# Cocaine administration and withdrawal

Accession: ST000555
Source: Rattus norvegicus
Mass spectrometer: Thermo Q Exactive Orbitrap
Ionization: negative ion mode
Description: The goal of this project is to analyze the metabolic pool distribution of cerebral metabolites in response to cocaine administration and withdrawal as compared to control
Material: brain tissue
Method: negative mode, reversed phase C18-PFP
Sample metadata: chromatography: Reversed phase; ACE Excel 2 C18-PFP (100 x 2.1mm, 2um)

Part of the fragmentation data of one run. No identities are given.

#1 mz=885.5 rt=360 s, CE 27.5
581.3/100|283.3/67|
419.2/63|599.4/23|
582.5/22|601.3/20|
303.2/19|297.1/12|
420.3/11|439.3/8|
284.2/8|600.3/5|
304.2/5|602.3/5|
437.3/4

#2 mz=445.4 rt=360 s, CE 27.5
313.3/100|415.4/32|
314.2/23|427.4/14|
416.4/11|191.0/9|
295.3/5|428.5/5|
331.3/4

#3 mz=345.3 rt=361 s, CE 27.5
313.3/100|314.3/22|
331.3/6

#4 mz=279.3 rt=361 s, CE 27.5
261.2/100|262.3/16|
259.1/5

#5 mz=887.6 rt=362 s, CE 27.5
581.3/100|419.3/60|
283.3/52|582.4/31|
599.3/25|601.4/22|
420.3/16|303.3/16|
284.3/10|297.1/10|
439.2/9|600.4/8|
602.4/5|304.1/5|
583.5/3

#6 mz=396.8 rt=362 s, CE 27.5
369.1/100|351.2/13|
353.3/13|379.2/12|
366.1/12|377.3/12|
365.3/11|340.3/10|
396.4/9|378.3/8|
367.5/7|364.5/6|
352.2/6|370.3/6|
368.4/5|355.3/5|
341.3/5|363.3/4|
167.0/4|312.2/4|
164.2/3|324.5/3

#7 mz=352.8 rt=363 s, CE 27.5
336.3/100|337.3/88|
324.4/16|338.3/16|
335.4/13|320.6/12|
310.0/12|334.8/11|
325.5/11|239.1/9|
321.3/8|110.8/8|
309.1/7|347.1/7|
298.4/6|307.4/5|
279.1/4|322.4/4|
339.2/4|276.8/3|
235.3/3|164.9/3

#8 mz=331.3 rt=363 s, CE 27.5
313.3/100|314.2/17|
331.3/3

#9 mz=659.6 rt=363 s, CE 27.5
627.6/100|628.7/53|
365.2/49|641.5/43|
598.5/20|642.7/17|
616.5/16|281.3/11|
599.6/9|366.5/9|
640.5/8|392.5/6|
282.3/6|303.5/6|
630.5/5|253.1/5|
311.1/5|617.8/5|
393.5/4|280.3/4|
308.3/4|586.4/3

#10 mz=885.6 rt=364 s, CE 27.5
581.3/100|419.2/50|
283.2/46|582.4/21|
599.4/19|601.4/15|
303.2/15|297.0/12|
420.3/11|284.3/6|
439.2/4|600.4/3|
440.3/3|259.1/3

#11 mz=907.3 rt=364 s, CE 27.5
581.3/100|601.3/87|
621.1/10

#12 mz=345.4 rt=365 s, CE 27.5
313.3/100|314.3/21|
331.3/5

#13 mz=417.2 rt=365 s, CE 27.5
343.3/100|325.2/43

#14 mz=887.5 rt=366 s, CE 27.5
581.4/100|419.3/67|
283.3/56|599.3/31|
582.4/31|601.4/20|
303.3/18|420.4/18|
297.0/12|284.4/12|
600.7/9|439.3/8|
583.4/6|437.3/5|
602.2/4|304.3/4|
619.4/4

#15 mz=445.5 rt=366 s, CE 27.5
313.3/100|415.3/32|
314.3/21|427.4/12|
191.0/11|416.4/11|
428.5/5|295.3/5|
331.3/4

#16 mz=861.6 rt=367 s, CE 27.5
581.2/100|419.2/58|
283.3/58|599.2/24|
582.4/22|577.3/18|
279.2/17|579.3/16|
297.1/14|281.3/13|
420.3/11|284.4/11|
799.7/10|417.2/9|
553.4/8|415.2/8|
241.0/8|578.3/7|
391.3/4|600.4/4|
800.8/4|437.0/4|
597.4/4|315.2/3|
770.9/3|700.5/3

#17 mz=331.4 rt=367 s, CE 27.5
313.4/100|314.3/13

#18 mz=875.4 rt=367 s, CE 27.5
741.7/100|742.7/54|
743.8/20

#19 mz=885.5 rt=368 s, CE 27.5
581.3/100|419.2/70|
283.3/51|582.4/30|
599.4/24|601.3/18|
303.3/17|297.1/10|
420.4/9|284.3/8|
600.4/6|439.2/6|
577.3/6|602.5/4

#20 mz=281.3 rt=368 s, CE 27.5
263.3/100|281.3/82|
262.4/65|254.4/18|
248.4/11|264.6/11|
261.5/10|260.5/8|
253.0/6|227.0/6|
148.9/6|177.0/5|
237.3/5|190.2/4|
161.1/4|249.1/4|
199.3/4|111.2/3|
192.8/3

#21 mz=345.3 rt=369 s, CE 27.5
313.3/100|314.3/24|
331.3/6

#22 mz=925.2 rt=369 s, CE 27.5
837.7/100|837.1/98|
663.2/51|903.6/13|
487.2/13|664.2/12|
599.4/8|863.8/7|
494.3/7|838.6/5|
619.4/5|761.2/4|
904.7/3|916.1/3

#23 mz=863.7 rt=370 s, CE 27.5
581.4/100|419.2/55|
283.3/52|582.3/28|
577.4/20|599.4/17|
279.3/13|420.3/12|
297.1/11|284.3/10|
415.3/7|578.4/6|
600.4/6|241.2/6|
583.3/5|437.3/4|
579.4/3

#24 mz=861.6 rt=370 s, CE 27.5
581.3/100|283.2/71|
419.2/66|577.3/27|
582.3/24|599.3/20|
279.2/17|297.1/12|
415.2/11|284.3/11|
420.3/10|241.1/7|
600.4/5|578.4/4|
280.3/3

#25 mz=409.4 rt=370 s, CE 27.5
335.3/100|336.4/22|
391.3/13|349.3/5|
352.4/4|392.3/3

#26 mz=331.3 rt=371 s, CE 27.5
313.4/100|314.3/17|
331.3/3

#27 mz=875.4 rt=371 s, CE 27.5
741.6/100|742.8/58|
743.8/26|728.6/6

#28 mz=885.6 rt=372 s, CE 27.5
581.3/100|577.4/81|
582.3/34|578.3/19|
283.3/15|419.3/15|
579.3/7|599.4/7|
583.5/4|303.2/4|
601.4/4|297.1/3

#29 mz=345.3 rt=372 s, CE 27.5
313.3/100|314.3/15

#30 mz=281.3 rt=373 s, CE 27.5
263.3/100|281.3/68|
262.4/34|264.2/18|
279.3/7|245.3/6|
251.1/5|225.1/4|
234.1/4|265.2/3

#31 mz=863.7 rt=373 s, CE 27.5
581.3/100|419.2/65|
283.2/62|582.3/32|
577.4/24|599.3/21|
279.2/15|284.3/14|
420.2/14|297.2/11|
415.2/8|600.3/7|
578.4/6|241.1/6|
583.3/5|416.2/3

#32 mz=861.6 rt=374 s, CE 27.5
581.3/100|419.2/68|
283.2/65|582.5/22|
577.4/21|279.2/19|
599.3/16|297.1/14|
420.4/10|415.2/8|
284.4/8|241.0/6|
578.3/6|437.3/4|
600.5/4|595.3/3

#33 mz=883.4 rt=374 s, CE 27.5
581.4/100|577.4/100

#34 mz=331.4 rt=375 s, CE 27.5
313.3/100|314.3/18|
331.3/3

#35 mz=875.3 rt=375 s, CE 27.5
741.7/100|742.6/61|
743.7/21|728.7/9

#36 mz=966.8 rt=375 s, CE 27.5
966.6/100|860.7/60|
956.7/32|922.5/30|
862.6/23|903.8/23|
904.9/22|924.2/19|
962.6/12|763.1/12|
617.2/11|865.4/10|
907.1/9|557.3/9|
681.1/9|281.1/9|
537.9/8|663.2/8|
940.1/8|844.4/7|
851.2/7|761.4/7|
803.4/7|728.7/7|
895.5/7|591.2/6|
667.3/6|920.9/6|
720.5/6|375.2/5|
934.4/5|936.3/5|
716.1/5|826.0/5|
527.2/5|723.7/5

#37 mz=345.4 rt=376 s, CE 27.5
313.3/100|314.4/22|
331.3/4

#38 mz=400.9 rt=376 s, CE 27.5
400.9/100|294.9/89|
296.0/4

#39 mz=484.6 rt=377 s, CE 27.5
440.9/100|401.1/4

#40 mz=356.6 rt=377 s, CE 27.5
294.8/100|312.7/57|
312.0/48|310.9/31|
337.2/7|296.1/4|
313.9/4|224.8/3
